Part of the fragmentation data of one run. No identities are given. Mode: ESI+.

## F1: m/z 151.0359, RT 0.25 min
105.0037; 100 / 86.9931; 91 / 123.0145; 53 / 128.0185; 37 / 68.9823; 30 / 146.0303; 23 / 100.0253; 21 / 118.0350; 19 / 82.0136; 16 / 106.0047; 13 / 96.9905; 12 / 87.9925; 12 / 107.0011; 10 / 129.0200; 10.

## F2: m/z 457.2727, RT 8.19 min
457.3550; 100 / 457.2787; 12.

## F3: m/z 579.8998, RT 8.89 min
87.0442; 100 / 559.8690; 26 / 559.3923; 26 / 226.9526; 20.

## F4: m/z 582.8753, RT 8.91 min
582.8745; 100 / 87.0464; 16 / 559.3714; 10 / 559.8671; 7.

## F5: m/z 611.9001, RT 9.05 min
611.9000; 100 / 87.0459; 21 / 588.8915; 10 / 203.1310; 9 / 588.3977; 9 / 457.2850; 4 / 475.2956; 4.

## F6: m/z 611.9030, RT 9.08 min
611.9019; 100 / 87.0448; 18 / 588.3965; 14 / 203.1349; 7 / 588.8947; 6 / 589.3999; 6 / 475.3015; 4 / 533.3411; 3.

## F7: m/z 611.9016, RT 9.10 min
611.9023; 100 / 87.0455; 29 / 203.1336; 12 / 588.4004; 8 / 588.8961; 8 / 533.3405; 6 / 341.1990; 6 / 417.2496; 5 / 311.2993; 4 / 589.9083; 4.

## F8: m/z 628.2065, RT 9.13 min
355.0755; 100 / 223.0677; 42 / 299.0680; 42 / 356.0776; 32 / 285.0138; 30 / 371.1087; 25 / 225.0477; 23 / 359.0348; 22 / 357.0753; 16 / 224.0683; 12 / 297.0880; 10 / 286.0138; 9 / 281.0540; 9 / 300.0653; 9.

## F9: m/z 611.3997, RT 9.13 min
611.3972; 100 / 87.0449; 25 / 355.0722; 10 / 285.0118; 7 / 588.3946; 7 / 533.3233; 6 / 203.1296; 6 / 522.7620; 5 / 357.0677; 5 / 608.3110; 4 / 373.0884; 4 / 149.0498; 4 / 264.2768; 4.

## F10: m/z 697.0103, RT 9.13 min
117.0938; 100 / 175.1330; 92 / 186.1295; 75 / 233.1795; 69 / 447.3050; 61.

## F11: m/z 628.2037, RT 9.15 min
355.0766; 100 / 223.0683; 70 / 299.0677; 54 / 285.0164; 38 / 356.0772; 34 / 359.0338; 31 / 225.0473; 26 / 371.1075; 24 / 357.0731; 18 / 300.0678; 12 / 224.0676; 12 / 360.0332; 10 / 167.0602; 10 / 372.1104; 9.

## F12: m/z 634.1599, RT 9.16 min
634.1622; 100 / 357.0736; 42 / 358.0756; 32 / 356.0732; 24 / 631.4152; 19 / 359.0730; 18 / 300.0660; 18 / 301.0648; 17 / 223.0663; 16 / 287.0076; 14 / 158.9649; 13 / 226.9578; 13 / 87.0452; 11 / 374.1048; 11.

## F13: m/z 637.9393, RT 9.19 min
87.0453; 100 / 636.1555; 43 / 635.1553; 38 / 617.4208; 27 / 203.1316; 23 / 226.9582; 17 / 175.1364; 13 / 310.3147; 13 / 617.9150; 11 / 283.2708; 11 / 322.8709; 10.

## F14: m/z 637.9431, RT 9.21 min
87.0455; 100 / 617.4099; 15 / 117.0918; 15 / 635.1560; 15 / 203.1271; 13 / 226.9545; 13 / 617.9214; 10 / 145.0888; 8 / 233.1778; 7 / 158.9672; 7 / 618.4240; 7 / 475.2970; 5 / 417.2563; 5.

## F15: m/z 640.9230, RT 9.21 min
640.9220; 100 / 87.0465; 39 / 617.4155; 9 / 618.4253; 8 / 203.1330; 8 / 617.9180; 6 / 417.2577; 4 / 341.1988; 4 / 390.8652; 4 / 533.3383; 3 / 89.0605; 3 / 311.3010; 3 / 319.2196; 2 / 588.8906; 2.

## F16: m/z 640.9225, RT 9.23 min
640.9233; 100 / 87.0456; 30 / 617.4219; 10 / 617.9250; 7 / 618.4229; 5 / 417.2458; 4 / 203.1294; 4 / 475.2943; 3 / 261.1750; 3 / 283.2705; 3 / 591.3698; 2 / 81.0314; 2 / 204.1364; 2 / 515.3295; 2.

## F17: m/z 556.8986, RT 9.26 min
90.9782; 100 / 240.9236; 85 / 444.7849; 76 / 554.3765; 74 / 226.9574; 73 / 536.3646; 70 / 553.8578; 66 / 158.9692; 60 / 157.1267; 59 / 216.9241; 58.

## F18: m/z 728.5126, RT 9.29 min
728.5116; 100 / 666.4989; 10 / 117.0933; 9 / 87.0454; 9 / 175.1365; 9 / 542.5081; 9 / 725.1587; 6 / 447.2979; 5 / 389.2572; 5 / 186.1242; 5 / 543.4984; 5 / 233.1786; 4 / 429.2916; 4 / 667.4940; 4.

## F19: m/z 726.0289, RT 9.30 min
117.0920; 100 / 175.1362; 71 / 87.0462; 59 / 542.5001; 43 / 233.1853; 31.

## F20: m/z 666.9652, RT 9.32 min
87.0454; 100 / 599.4401; 21 / 203.1310; 17 / 261.1776; 15 / 475.2883; 14.

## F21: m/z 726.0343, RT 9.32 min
175.1383; 100 / 117.0928; 90 / 542.5042; 52 / 87.0453; 51 / 447.2997; 48 / 666.4865; 45 / 99.0813; 39 / 679.4717; 37 / 622.4330; 36 / 563.3814; 32.

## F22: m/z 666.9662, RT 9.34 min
87.0458; 100 / 203.1314; 27 / 646.4487; 16 / 117.0941; 16 / 646.9464; 13 / 341.2025; 9 / 261.1739; 8 / 647.4322; 8 / 175.1365; 7 / 399.2434; 7 / 664.4720; 6 / 599.4430; 6 / 646.4122; 6.

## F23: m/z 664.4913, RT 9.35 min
87.0458; 100 / 203.1324; 32 / 261.1731; 10 / 399.2394; 9 / 81.0306; 8 / 417.2524; 8 / 319.2181; 8 / 646.4427; 7 / 99.0810; 7 / 117.0924; 7 / 341.2012; 6 / 649.4229; 6 / 88.0500; 6 / 631.4043; 6.

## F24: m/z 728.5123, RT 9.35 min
728.5122; 100 / 725.4992; 13 / 666.5057; 11 / 117.0968; 10 / 542.5078; 9 / 186.1285; 7 / 389.2651; 7 / 157.1222; 6 / 621.4343; 5 / 725.8419; 5 / 667.5026; 5 / 550.7969; 4.

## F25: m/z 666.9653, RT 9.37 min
87.0458; 100 / 646.4378; 21 / 203.1326; 18 / 646.9390; 14 / 145.0895; 12 / 117.0947; 11 / 417.2598; 7 / 261.1759; 7 / 81.0331; 7 / 475.2993; 7 / 175.1369; 6 / 649.4207; 6 / 258.1688; 5 / 200.1225; 5.

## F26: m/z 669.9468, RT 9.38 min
669.9441; 100 / 87.0458; 20 / 646.4376; 6 / 417.2520; 3 / 203.1328; 3 / 341.2025; 3 / 646.9393; 2 / 145.0913; 2 / 475.2928; 2 / 399.2444; 2 / 200.1246; 2 / 591.3908; 2 / 647.4296; 2 / 261.1742; 2.

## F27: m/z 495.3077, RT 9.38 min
495.3090; 100 / 184.8942; 12 / 158.9676; 12 / 226.9587; 11 / 90.9778; 6 / 362.2010; 6.

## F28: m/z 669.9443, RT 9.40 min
669.9445; 100 / 87.0458; 34 / 646.4420; 11 / 646.9456; 8 / 203.1329; 6 / 145.0885; 4 / 341.2026; 3 / 533.3378; 3 / 647.4444; 3 / 591.3812; 3 / 158.9694; 2 / 417.2473; 2 / 200.1287; 2 / 359.2149; 2.

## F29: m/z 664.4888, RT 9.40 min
87.0460; 100 / 117.0946; 22 / 175.1378; 16 / 203.1331; 14 / 81.0328; 9 / 261.1750; 9 / 341.2019; 8 / 203.1135; 8 / 649.4264; 7 / 591.3931; 7 / 233.1798; 6 / 145.0907; 6 / 417.2443; 5 / 158.9706; 5.

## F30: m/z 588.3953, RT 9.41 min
588.3970; 100 / 157.1267; 12 / 565.3937; 7 / 565.9056; 4 / 158.9676; 4 / 322.8768; 3.

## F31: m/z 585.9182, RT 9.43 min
157.1252; 100 / 583.3837; 87 / 582.8816; 72 / 582.3727; 47 / 565.3906; 47 / 99.0808; 32 / 226.9554; 31 / 429.2861; 26 / 216.9280; 26.

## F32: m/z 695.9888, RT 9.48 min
87.0461; 100 / 226.9583; 24 / 203.1308; 24 / 145.0884; 17 / 675.9663; 17 / 88.0498; 14 / 117.0935; 14 / 233.1798; 13 / 175.1356; 12 / 261.1753; 11 / 692.4682; 10 / 319.2168; 10 / 313.2042; 9 / 200.1272; 8.

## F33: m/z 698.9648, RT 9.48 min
698.9669; 100 / 87.0462; 39 / 184.0758; 7 / 203.1294; 6 / 145.0889; 4 / 158.9687; 4 / 675.9586; 4 / 261.1700; 4 / 117.0936; 4 / 226.9566; 4 / 417.2569; 3 / 88.0504; 3 / 200.1270; 3 / 675.4680; 3.

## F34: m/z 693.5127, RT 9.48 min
87.0461; 100 / 203.1357; 26 / 117.0917; 22 / 691.4841; 19 / 226.9539; 14 / 233.1816; 11 / 175.1352; 11 / 261.1740; 10 / 690.4563; 9 / 675.4589; 9 / 591.3847; 9 / 341.2048; 8 / 444.7879; 8 / 690.5471; 8.

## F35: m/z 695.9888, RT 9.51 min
87.0458; 100 / 203.1320; 18 / 675.4630; 14 / 117.0940; 14 / 175.1367; 12 / 675.9628; 9 / 261.1773; 7 / 226.9614; 7 / 158.9687; 7 / 417.2553; 5 / 88.0496; 5 / 145.0904; 5 / 693.4665; 5 / 341.1970; 4.

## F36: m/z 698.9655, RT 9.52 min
698.9677; 100 / 87.0462; 28 / 203.1324; 8 / 675.4606; 6 / 675.9698; 5 / 184.0767; 3 / 226.9553; 2 / 417.2549; 2 / 145.0901; 2 / 533.3418; 2 / 341.2033; 2 / 117.0940; 2 / 359.2142; 2 / 81.0334; 2.

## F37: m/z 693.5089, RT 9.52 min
87.0455; 100 / 203.1346; 25 / 691.4775; 23 / 175.1364; 16 / 675.4617; 15 / 117.0936; 14 / 261.1739; 13 / 226.9573; 13 / 399.2448; 11 / 200.1300; 11 / 145.0875; 11 / 158.9667; 9 / 359.2144; 9 / 157.1247; 8.

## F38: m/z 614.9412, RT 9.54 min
611.9025; 100 / 611.4009; 56 / 157.1250; 48 / 117.0947; 38 / 612.4037; 37 / 594.9224; 33 / 594.4062; 32 / 87.0477; 27 / 99.0826; 26 / 115.0770; 25 / 216.9326; 24 / 81.0332; 23 / 371.2472; 22 / 344.8316; 18.

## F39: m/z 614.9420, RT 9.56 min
611.8981; 100 / 157.1259; 83 / 611.3961; 48 / 613.4082; 33 / 594.4186; 28 / 215.1685; 28 / 612.4031; 26 / 612.9149; 21 / 87.0465; 20 / 594.9116; 18 / 362.8339; 17 / 115.0787; 16 / 402.8202; 14.

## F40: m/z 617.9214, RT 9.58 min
617.9209; 100 / 540.0156; 23 / 477.9956; 16 / 594.4159; 14 / 157.1270; 13 / 558.0234; 9 / 455.9961; 8 / 615.5927; 8 / 415.9812; 7 / 331.9568; 7 / 216.9295; 6 / 87.0464; 6 / 115.0788; 5 / 413.9855; 5.

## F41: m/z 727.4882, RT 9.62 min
727.4883; 100 / 87.0467; 20 / 725.1612; 19 / 724.8278; 17 / 725.5020; 14 / 725.8380; 12 / 704.4935; 6 / 203.1314; 5 / 200.1260; 4 / 226.9554; 4 / 457.2858; 2.

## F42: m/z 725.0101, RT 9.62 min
87.0462; 100 / 117.0938; 25 / 203.1335; 23 / 229.1528; 18 / 200.1274; 15 / 261.1782; 15 / 417.2504; 13 / 533.3386; 13 / 707.4700; 12 / 81.0317; 12 / 359.2117; 11 / 233.1819; 11 / 475.2857; 10 / 704.9886; 10.

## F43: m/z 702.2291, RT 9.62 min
698.9693; 100 / 355.0776; 45 / 699.4720; 36 / 698.4677; 30 / 299.0704; 25 / 359.0363; 24 / 226.9578; 19 / 184.0777; 19 / 223.0685; 19 / 699.9773; 18 / 356.0803; 17 / 285.0164; 14 / 225.0473; 11 / 371.1089; 11.

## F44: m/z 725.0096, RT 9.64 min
87.0462; 100 / 203.1333; 17 / 117.0938; 15 / 233.1826; 11 / 261.1761; 9 / 704.4849; 9 / 341.2008; 8 / 200.1263; 8 / 175.1378; 7 / 704.9928; 6 / 417.2518; 6 / 115.0793; 5 / 229.1498; 5 / 319.2155; 5.

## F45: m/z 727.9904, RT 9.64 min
727.9905; 100 / 87.0464; 24 / 725.8403; 11 / 724.8304; 11 / 725.5024; 9 / 725.1677; 8 / 203.1330; 7 / 704.4893; 5 / 704.9938; 4 / 726.1801; 4 / 417.2610; 4 / 341.2087; 3 / 707.4805; 3 / 399.2408; 3.

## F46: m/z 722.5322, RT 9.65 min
87.0465; 100 / 203.1337; 47 / 117.0934; 22 / 145.0886; 16 / 200.1268; 14 / 175.1396; 10 / 233.1794; 9 / 341.2010; 9 / 417.2541; 9 / 261.1771; 9 / 88.0503; 9 / 704.4821; 8 / 157.1250; 7 / 707.4694; 6.

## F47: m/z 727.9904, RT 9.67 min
727.9902; 100 / 87.0460; 30 / 725.5045; 8 / 704.4848; 7 / 724.8334; 7 / 203.1333; 7 / 725.1671; 7 / 725.8441; 5 / 261.1757; 4 / 417.2528; 4 / 649.4291; 3 / 726.1746; 3 / 704.9857; 3 / 200.1279; 3.

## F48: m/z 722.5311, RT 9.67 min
87.0462; 100 / 203.1326; 29 / 175.1355; 12 / 233.1807; 12 / 117.0946; 11 / 200.1257; 11 / 704.4818; 9 / 145.0900; 9 / 475.2981; 7 / 261.1774; 7 / 157.1270; 7 / 417.2537; 7 / 319.2219; 7 / 341.2021; 6.

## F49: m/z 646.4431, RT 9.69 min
646.4456; 100 / 157.1267; 13 / 623.9482; 8 / 99.0847; 8 / 623.4382; 7 / 115.0783; 7 / 158.9705; 6 / 226.9613; 6.

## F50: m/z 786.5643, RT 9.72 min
786.5622; 100 / 117.0951; 11 / 87.0454; 9 / 447.3054; 7 / 313.2129; 5 / 233.1821; 5 / 186.1303; 4 / 175.1361; 4 / 737.5344; 4 / 389.2600; 4 / 621.4204; 4 / 157.1290; 4 / 563.3859; 3 / 783.5388; 3.

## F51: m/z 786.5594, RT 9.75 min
786.5579; 100 / 505.3531; 12 / 175.1363; 9 / 233.1801; 8 / 87.0434; 8 / 117.0954; 8 / 447.3064; 8 / 563.3912; 7 / 784.5485; 6 / 186.1335; 6 / 226.9569; 5 / 389.2628; 5 / 783.5436; 5 / 680.4761; 4.

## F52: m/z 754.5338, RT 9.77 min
87.0464; 100 / 203.1323; 24 / 175.1369; 14 / 261.1770; 14 / 200.1254; 12 / 145.0900; 11 / 733.5028; 10 / 417.2538; 10 / 226.9569; 10 / 319.2193; 10 / 233.1796; 9 / 751.5452; 8 / 117.0941; 7 / 475.2985; 6.

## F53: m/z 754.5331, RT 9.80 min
87.0466; 100 / 203.1321; 20 / 117.0944; 12 / 733.5074; 8 / 233.1795; 7 / 145.0874; 7 / 200.1259; 7 / 261.1747; 6 / 359.2116; 6 / 88.0488; 6 / 734.0092; 6 / 649.4288; 6 / 175.1371; 6 / 417.2520; 5.

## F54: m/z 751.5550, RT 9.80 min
87.0461; 100 / 203.1340; 28 / 261.1767; 18 / 117.0948; 14 / 417.2549; 12 / 145.0891; 12 / 200.1284; 10 / 175.1393; 10 / 591.3824; 8 / 341.2015; 7 / 88.0503; 7 / 81.0341; 7 / 749.5192; 7 / 216.9270; 6.

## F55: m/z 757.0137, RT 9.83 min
757.0129; 100 / 87.0460; 27 / 203.1343; 5 / 417.2579; 3 / 734.0155; 3 / 200.1277; 3 / 733.5077; 3 / 261.1765; 3 / 475.2996; 2 / 229.1471; 2 / 341.2065; 2 / 319.2190; 2 / 204.1392; 2 / 145.0894; 2.

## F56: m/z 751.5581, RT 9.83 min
87.0469; 100 / 203.1352; 44 / 200.1275; 14 / 117.0933; 13 / 261.1743; 13 / 417.2580; 12 / 145.0896; 10 / 233.1796; 9 / 733.5091; 9 / 475.3019; 8 / 88.0505; 8 / 359.2184; 7 / 399.2464; 7 / 175.1361; 7.

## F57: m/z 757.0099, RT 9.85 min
757.0124; 100 / 87.0464; 24 / 203.1323; 7 / 417.2602; 4 / 200.1270; 4 / 649.4287; 4 / 733.5146; 3 / 734.0012; 3 / 341.1964; 3 / 145.0890; 3 / 226.9577; 3 / 475.3006; 3 / 81.0321; 2 / 261.1754; 2.

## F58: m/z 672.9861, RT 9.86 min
669.9508; 100 / 669.4423; 85 / 157.1269; 67 / 670.4571; 45 / 87.0479; 26 / 670.9531; 25 / 99.0826; 21 / 652.9614; 21 / 671.4539; 20 / 215.1725; 18 / 371.2513; 14 / 175.1411; 13 / 352.8413; 13 / 670.4046; 12.

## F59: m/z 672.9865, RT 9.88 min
669.9493; 100 / 157.1281; 99 / 669.4531; 73 / 670.4542; 53 / 99.0822; 31 / 87.0456; 29 / 652.4536; 28 / 670.9524; 24 / 352.8429; 23 / 652.9651; 20 / 215.1700; 12 / 177.1272; 12 / 671.4451; 12 / 175.1375; 12.

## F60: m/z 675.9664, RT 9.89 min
675.9668; 100 / 157.1252; 13 / 652.4662; 12 / 429.2950; 5 / 215.1701; 5 / 652.9569; 5 / 216.9283; 3 / 295.1977; 3 / 371.2459; 3 / 90.9788; 3 / 469.3341; 3.

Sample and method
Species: Mus musculus
Instrument: maXis
Preparation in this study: C18 reversed-phase UHPLC, Bruker maXis Impact QTOF, positive polarity LC-MS/MS.
Method: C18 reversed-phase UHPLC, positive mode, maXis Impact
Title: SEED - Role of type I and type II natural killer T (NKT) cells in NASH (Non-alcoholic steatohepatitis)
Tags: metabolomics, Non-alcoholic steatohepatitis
